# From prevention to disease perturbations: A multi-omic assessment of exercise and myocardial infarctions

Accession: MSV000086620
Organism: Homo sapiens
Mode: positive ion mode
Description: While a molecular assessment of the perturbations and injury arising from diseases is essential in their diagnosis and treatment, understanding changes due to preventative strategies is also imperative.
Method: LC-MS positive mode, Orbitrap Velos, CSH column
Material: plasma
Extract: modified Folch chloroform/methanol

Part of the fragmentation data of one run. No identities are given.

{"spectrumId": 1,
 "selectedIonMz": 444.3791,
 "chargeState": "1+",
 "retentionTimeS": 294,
 "mz": [119.1092, 120.0990, 147.1514, 148.1657, 254.2456, 293.0883, 302.0347, 312.1028, 344.3261, 359.0966, 362.7771, 366.3788, 384.0791, 385.1976, 386.2428, 387.0544, 390.4561, 398.2855, 399.2942, 400.2056, 401.0168, 402.3362, 408.2617, 409.2505, 412.2674, 425.6631, 426.3224, 427.2203],
 "rel_int": [0.129, 0.131, 0.444, 0.210, 0.054, 0.073, 0.093, 0.057, 0.062, 0.258, 0.109, 0.057, 0.141, 0.204, 1.000, 0.054, 0.173, 0.060, 0.540, 0.203, 0.088, 0.052, 0.580, 0.111, 0.148, 0.158, 0.496, 0.626]}

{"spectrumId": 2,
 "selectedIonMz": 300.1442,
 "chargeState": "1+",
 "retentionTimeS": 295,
 "mz": [96.1067, 97.0092, 132.0635, 148.9429, 165.0539, 167.0587, 168.0221, 183.0264, 188.1113, 198.1511, 199.0595, 200.1103, 207.0780, 215.0154, 226.1973, 240.1246, 241.0918, 242.2057, 243.0801, 244.2146, 247.0923, 258.2935, 259.0038, 268.3356, 271.2949, 272.2578, 282.1882, 283.0907],
 "rel_int": [0.029, 0.029, 0.033, 0.034, 0.029, 0.045, 0.077, 0.035, 0.057, 0.032, 0.042, 0.030, 0.024, 0.027, 0.024, 0.336, 0.084, 0.105, 0.050, 1.000, 0.032, 0.089, 0.053, 0.044, 0.138, 0.127, 0.770, 0.357]}

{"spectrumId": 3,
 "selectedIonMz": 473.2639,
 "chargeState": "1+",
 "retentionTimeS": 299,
 "mz": [91.8860, 93.8829, 119.0855, 164.9202, 164.9285, 169.9240, 214.1438, 323.2824, 324.1983, 334.2250, 357.1463, 371.1594, 437.3384, 455.3517, 466.8555],
 "rel_int": [0.071, 0.087, 0.480, 0.082, 0.073, 0.075, 0.263, 0.072, 0.078, 0.078, 1.000, 0.230, 0.173, 0.318, 0.111]}

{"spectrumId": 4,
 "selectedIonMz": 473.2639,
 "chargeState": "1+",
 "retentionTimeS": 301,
 "mz": [214.1151, 235.2469, 271.1652, 315.3451, 329.3791, 352.3373, 353.1947, 357.0001, 371.3230, 377.3138, 380.2877, 383.3773, 388.0342, 391.3208, 409.2307, 410.9955, 412.8001, 414.4648, 415.1404, 419.2169, 427.4242, 429.1512, 437.2308, 440.3860, 441.3228, 454.3855, 455.3155, 456.2651],
 "rel_int": [0.051, 0.036, 0.035, 0.053, 0.041, 0.132, 0.086, 0.146, 0.064, 0.116, 0.059, 0.044, 0.043, 0.040, 0.093, 0.060, 0.194, 0.107, 0.213, 0.051, 0.073, 0.095, 0.443, 0.303, 0.156, 0.166, 1.000, 0.119]}

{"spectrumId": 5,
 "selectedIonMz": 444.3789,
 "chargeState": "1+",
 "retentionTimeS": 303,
 "mz": [93.0966, 116.0117, 119.0855, 120.0891, 145.1053, 147.1174, 149.8996, 181.1060, 190.8406, 272.2291, 300.1452, 319.6938, 332.3689, 359.1135, 359.1374, 365.1416, 367.6890, 381.2837, 390.2679, 408.3101, 420.8704],
 "rel_int": [0.118, 0.098, 0.644, 0.338, 0.119, 0.140, 0.107, 0.105, 0.104, 0.127, 0.237, 0.113, 0.095, 0.120, 0.110, 0.118, 0.097, 0.117, 1.000, 0.260, 0.119]}

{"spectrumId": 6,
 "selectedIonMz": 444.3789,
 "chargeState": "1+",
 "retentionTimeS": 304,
 "mz": [119.0977, 120.1370, 147.1741, 148.1085, 214.2000, 249.0928, 266.1186, 267.3358, 270.1441, 286.1545, 300.3253, 313.2396, 324.2660, 357.0876, 359.0416, 370.1756, 384.1989, 386.2224, 386.9796, 390.2518, 393.4193, 399.0895, 400.0404, 408.3895, 412.3064, 425.2314, 426.2818, 427.3006],
 "rel_int": [0.167, 0.071, 0.184, 0.081, 0.069, 0.090, 0.071, 0.069, 0.067, 0.083, 0.098, 0.078, 0.106, 0.125, 0.284, 0.139, 0.222, 0.657, 0.112, 0.182, 0.095, 0.314, 0.073, 0.417, 0.317, 0.174, 1.000, 0.529]}

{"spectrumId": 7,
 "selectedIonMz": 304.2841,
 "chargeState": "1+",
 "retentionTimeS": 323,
 "mz": [74.0587, 86.0383, 118.0983, 122.0416, 256.2574, 285.3301, 286.2968, 287.1664],
 "rel_int": [0.082, 0.037, 0.048, 1.000, 0.158, 0.016, 0.231, 0.254]}

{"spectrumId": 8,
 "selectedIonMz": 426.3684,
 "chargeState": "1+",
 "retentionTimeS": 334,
 "mz": [210.2106, 236.1920, 250.2249, 266.0824, 267.0861, 280.2117, 309.2697, 326.3807, 350.2995, 352.2950, 363.2500, 366.1508, 367.1176, 368.2457, 369.0101, 370.0457, 376.4639, 380.1519, 388.3384, 390.4296, 391.3501, 392.3582, 393.3918, 394.3967, 407.6636, 408.3594, 409.3091, 417.8655],
 "rel_int": [0.022, 0.100, 0.038, 0.045, 0.019, 0.026, 0.022, 0.019, 0.165, 0.023, 0.020, 0.063, 0.037, 0.335, 0.018, 0.021, 0.026, 0.027, 0.039, 0.088, 0.051, 0.034, 0.019, 0.026, 0.087, 0.186, 1.000, 0.022]}

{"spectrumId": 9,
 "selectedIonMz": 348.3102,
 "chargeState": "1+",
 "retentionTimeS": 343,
 "mz": [122.0040, 166.1922, 168.0666, 182.1439, 196.1906, 198.2031, 210.1673, 212.0984, 224.1942, 226.2138, 236.1813, 240.0417, 250.2244, 256.2202, 260.1825, 264.2260, 268.3279, 288.0319, 295.2196, 300.2484, 303.2945, 304.2928, 305.9304, 311.8910, 313.1888, 329.2501, 330.2516, 331.2195],
 "rel_int": [0.075, 0.062, 0.029, 0.025, 0.024, 0.067, 0.035, 0.067, 0.064, 0.060, 0.031, 0.037, 0.025, 0.396, 0.043, 0.047, 0.043, 0.030, 0.048, 0.169, 0.041, 0.029, 0.027, 0.024, 0.300, 0.047, 0.483, 1.000]}

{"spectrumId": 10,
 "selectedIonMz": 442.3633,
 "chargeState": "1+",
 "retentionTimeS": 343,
 "mz": [105.9205, 111.8838, 119.0853, 120.0887, 133.8424, 143.8479, 145.0489, 221.9527, 244.2670, 255.9079, 307.3528, 311.8573, 357.1463, 364.2497, 382.2593, 398.6690, 406.2613, 406.3058],
 "rel_int": [0.125, 0.110, 1.000, 0.556, 0.104, 0.133, 0.208, 0.119, 0.109, 0.113, 0.122, 0.120, 0.806, 0.172, 0.215, 0.111, 0.290, 0.136]}

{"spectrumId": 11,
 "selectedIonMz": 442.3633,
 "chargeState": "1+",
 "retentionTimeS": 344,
 "mz": [119.1430, 120.0659, 165.0200, 186.1743, 244.1859, 263.1355, 312.3604, 316.3214, 320.1164, 322.0367, 324.0464, 357.0994, 364.2874, 366.3277, 382.1346, 384.3731, 397.2716, 398.2883, 400.2356, 406.4111, 407.4093, 410.3799, 423.4890, 424.3995, 425.4085, 433.3110, 433.9482, 442.3583],
 "rel_int": [0.192, 0.072, 0.068, 0.097, 0.061, 0.158, 0.107, 0.096, 0.070, 0.110, 0.080, 0.209, 0.086, 0.240, 0.253, 0.668, 1.000, 0.119, 0.064, 0.482, 0.083, 0.148, 0.203, 0.784, 0.709, 0.262, 0.166, 0.393]}

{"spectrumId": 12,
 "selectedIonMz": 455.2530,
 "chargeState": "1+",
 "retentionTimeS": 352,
 "mz": [208.2294, 213.2070, 222.1606, 226.2624, 227.2043, 228.2746, 240.2730, 250.2399, 254.1264, 337.0926, 341.2360, 367.3141, 371.2497, 392.0903, 395.2780, 396.1345, 397.3192, 409.9249, 411.2707, 412.2844, 413.9069, 420.4011, 422.3331, 423.2578, 427.3980, 437.3252, 438.3097, 446.8454],
 "rel_int": [0.087, 0.057, 0.051, 0.066, 0.070, 0.278, 0.114, 0.039, 0.061, 0.039, 0.067, 0.048, 0.085, 0.053, 0.241, 0.066, 0.674, 0.063, 0.067, 0.036, 0.068, 0.169, 0.079, 0.081, 0.045, 1.000, 0.742, 0.078]}
